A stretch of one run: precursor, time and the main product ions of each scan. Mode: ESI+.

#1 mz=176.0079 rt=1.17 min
peak_list = {116.0051: 999, 146.0071: 827, 106.9994: 416, 97.9932: 281, 136.9999: 267, 125.0101: 214, 118.0006: 110, 109.9904: 107, 117.0042: 97, 126.0089: 54}

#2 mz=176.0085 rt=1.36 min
peak_list = {116.0046: 999, 146.0072: 579, 137.0020: 482, 125.0092: 469, 106.9995: 451, 101.0031: 164, 97.9949: 128, 117.0036: 106, 118.0006: 103, 107.9916: 60, 126.0068: 59, 108.9919: 56, 147.0071: 55}

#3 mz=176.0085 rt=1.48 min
peak_list = {116.0052: 999, 146.0075: 508, 106.9990: 380, 137.0012: 294, 125.0109: 282, 97.9940: 153, 147.0048: 125, 117.0031: 91, 127.0052: 72, 98.9930: 63, 148.0010: 63, 99.9894: 61, 101.0039: 59, 150.9494: 58, 137.9976: 55, 129.0065: 48, 107.9893: 44, 128.0116: 41}

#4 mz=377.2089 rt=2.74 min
peak_list = {377.2090: 999, 105.0701: 327, 141.0650: 76, 111.0543: 72, 106.0749: 68, 190.1223: 60, 147.0405: 47, 229.9982: 47, 255.1405: 44, 329.1828: 38, 225.1248: 33, 226.1246: 31, 360.2113: 30, 237.1252: 30, 251.1127: 30, 182.0859: 28, 240.0846: 28}

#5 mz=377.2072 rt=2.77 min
peak_list = {377.2061: 999, 105.0696: 173, 190.1226: 65, 225.1227: 65, 217.0519: 55, 316.1156: 55, 209.1275: 48, 93.1042: 47, 185.1171: 42, 359.1835: 34, 375.2025: 33, 207.1506: 32, 233.1227: 31}

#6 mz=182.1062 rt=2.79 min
peak_list = {163.1316: 999, 182.1072: 610, 154.0752: 314, 164.1346: 290, 107.0686: 207, 93.0722: 106, 129.0165: 92, 101.0944: 90, 113.0281: 90}

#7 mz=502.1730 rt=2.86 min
peak_list = {244.0152: 999, 242.0180: 719, 383.0980: 498, 272.0109: 472, 389.0889: 437, 212.9899: 435, 298.0073: 432, 385.0969: 429, 300.0061: 388, 270.0126: 336, 387.0913: 316, 214.9876: 304, 163.0982: 276, 243.0197: 165, 386.0945: 127, 134.0733: 119, 301.0091: 119, 245.0164: 118, 384.0958: 116, 390.0945: 116, 299.0100: 104, 393.2082: 91, 252.0005: 91, 273.0115: 89, 148.0802: 87, 499.2533: 83, 502.1753: 81, 500.2542: 72, 229.9967: 70, 284.9962: 68, 388.0980: 67, 371.0788: 66, 394.2127: 62, 162.0919: 61, 369.0256: 61, 403.1057: 59}

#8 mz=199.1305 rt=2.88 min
peak_list = {199.1307: 999, 179.1091: 101, 197.1162: 72, 138.0947: 54}

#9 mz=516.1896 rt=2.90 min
peak_list = {244.0158: 999, 242.0184: 941, 300.0056: 548, 385.0952: 522, 383.0979: 477, 270.0114: 474, 272.0106: 473, 298.0069: 407, 403.1049: 355, 214.9890: 353, 212.9913: 299, 401.1075: 191, 163.0989: 175, 243.0207: 120, 245.0190: 106, 386.0964: 97, 134.0730: 94, 271.0140: 84, 384.0989: 83, 252.0000: 82, 273.0144: 66, 402.1128: 58, 191.0937: 56, 213.9940: 54, 516.1930: 54, 301.0061: 50, 299.0102: 49, 148.0748: 46, 254.0005: 43, 162.0937: 42, 215.9919: 42}

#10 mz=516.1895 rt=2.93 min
peak_list = {244.0162: 999, 242.0177: 734, 385.0947: 362, 212.9914: 342, 270.0123: 312, 300.0060: 300, 214.9890: 290, 298.0071: 272, 272.0105: 264, 383.0974: 215, 403.1064: 199, 401.1052: 141, 163.0986: 113, 386.0996: 99, 245.0191: 93, 243.0215: 92, 213.9930: 68, 384.0993: 62, 148.0756: 50, 402.1118: 50, 301.0075: 50, 252.0033: 49, 134.0724: 48, 404.1079: 44}

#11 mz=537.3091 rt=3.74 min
peak_list = {281.1729: 999, 207.0980: 285, 121.0613: 117, 282.1758: 86, 208.1046: 51, 119.0857: 44, 221.1153: 44}

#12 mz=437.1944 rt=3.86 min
peak_list = {437.1933: 999, 229.0780: 36}

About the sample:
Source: Cyanobacteria
Acquired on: maXis
Project: Cyanobacteria Plate 32 33 34
